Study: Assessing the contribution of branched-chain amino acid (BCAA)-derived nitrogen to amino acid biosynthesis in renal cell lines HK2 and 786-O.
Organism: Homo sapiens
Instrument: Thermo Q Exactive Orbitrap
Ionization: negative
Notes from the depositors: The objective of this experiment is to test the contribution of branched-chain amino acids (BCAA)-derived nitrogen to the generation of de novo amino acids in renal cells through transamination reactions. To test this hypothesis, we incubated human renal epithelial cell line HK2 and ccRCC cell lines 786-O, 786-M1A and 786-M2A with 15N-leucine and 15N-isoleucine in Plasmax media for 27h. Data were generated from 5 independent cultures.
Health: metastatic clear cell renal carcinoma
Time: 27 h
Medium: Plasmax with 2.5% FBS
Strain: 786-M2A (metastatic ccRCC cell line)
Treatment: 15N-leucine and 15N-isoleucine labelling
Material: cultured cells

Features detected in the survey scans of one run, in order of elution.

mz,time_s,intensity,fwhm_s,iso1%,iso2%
126.905,704,7.3e4,56,-,-
94.977,704,6.2e4,6,-,-
138.019,706,5.1e5,13,-,-
76.970,706,3.4e5,29,-,-
310.902,706,2.6e5,18,-,-
273.883,706,1.8e5,20,-,-
281.150,706,1.2e5,82,-,-
143.915,706,1.1e5,22,-,-
219.166,706,8.7e4,18,-,-
391.908,706,8.0e4,17,-,-
330.861,706,7.4e4,17,-,-
148.991,706,5.6e4,6,-,-
270.888,706,5.6e4,13,-,-
146.966,707,4.1e5,8,-,-
117.928,707,2.2e5,51,-,-
192.911,707,1.9e5,63,-,-
292.891,707,1.2e5,20,-,-
613.140,708,5.1e5,11,28,-
95.980,708,4.9e5,24,-,-
103.999,708,4.8e5,19,-,-
229.011,708,3.1e5,29,-,-
80.917,708,2.4e5,10,-,-
196.903,708,1.7e5,23,-,-
87.009,708,1.3e5,9,-,-
206.949,708,8.5e4,22,-,-
272.883,710,8.8e5,24,-,-
195.905,710,5.9e5,63,9,4
96.977,710,3.5e5,19,-,-
350.860,710,1.3e5,18,-,-
165.019,711,7.0e5,15,-,-
146.966,711,5.5e5,9,-,-
105.936,711,5.2e5,6,-,-
125.900,711,2.2e5,9,-,-
94.993,711,1.4e5,8,-,-
142.917,711,1.1e5,15,-,-
140.978,711,9.3e4,23,-,-
274.880,711,7.9e4,27,-,-
94.984,711,6.1e4,25,-,-
121.029,712,6.9e5,10,-,-
162.960,712,3.2e5,28,-,-
262.907,712,1.7e5,18,-,-
332.859,712,8.5e4,19,-,-
163.061,712,8.1e4,57,-,-
334.896,713,1.9e5,16,-,-
294.903,713,1.7e5,15,-,-
328.879,713,1.7e5,16,-,-
400.867,713,1.1e5,15,-,-
140.919,713,1.1e5,16,-,-
312.914,713,8.5e4,16,-,-
105.936,715,5.5e5,11,-,-
228.931,715,3.6e5,20,-,-
166.957,715,1.4e5,63,-,-
93.019,715,1.3e5,76,-,-
455.070,715,8.3e4,10,-,-
231.027,715,7.9e4,9,-,-
268.924,715,7.8e4,16,-,-
133.028,716,3.5e5,11,-,-
145.123,716,2.6e5,168,-,-
188.939,716,1.6e5,23,-,-
98.967,716,1.4e5,81,-,-
394.850,716,1.3e5,14,-,-
215.936,717,2.1e5,10,-,-
222.914,717,2.0e5,19,-,-
122.967,717,1.6e5,22,-,-
94.993,717,1.3e5,13,-,-
113.061,717,7.8e4,81,-,-
136.985,717,6.4e4,5,-,-
133.006,718,5.3e5,11,-,-
133.029,718,5.2e5,14,-,-
144.975,718,4.4e5,80,-,-
217.991,718,4.1e5,8,-,-
156.943,718,3.6e5,61,-,-
80.012,718,3.1e5,158,-,-
154.996,718,2.9e5,10,-,-
236.987,718,2.8e5,9,-,-
116.080,718,2.3e5,328,-,-
454.571,718,1.3e5,11,-,-
94.030,718,9.4e4,6,-,-
116.959,718,9.2e4,65,-,-
219.186,718,9.1e4,23,-,-
194.988,718,9.0e4,6,-,-
124.001,718,7.5e4,11,-,-
260.960,718,6.5e4,5,-,-
261.108,718,6.2e4,9,-,-
306.979,720,9.1e4,8,-,-
221.946,720,8.1e4,9,-,-
289.017,721,6.2e5,4,-,-
78.959,721,4.4e5,5,-,-
384.956,721,3.1e5,9,-,-
125.900,721,2.5e5,16,-,-
87.009,721,1.9e5,19,-,-
224.915,721,1.3e5,6,-,-
252.972,721,8.0e4,9,-,-
331.947,722,7.7e5,6,-,-
308.991,722,6.5e5,4,-,-
232.939,722,3.9e5,6,-,-
115.920,722,1.5e5,6,-,-
260.892,722,1.2e5,5,-,-
130.095,722,7.8e4,9,-,-
314.965,722,7.1e4,5,-,-
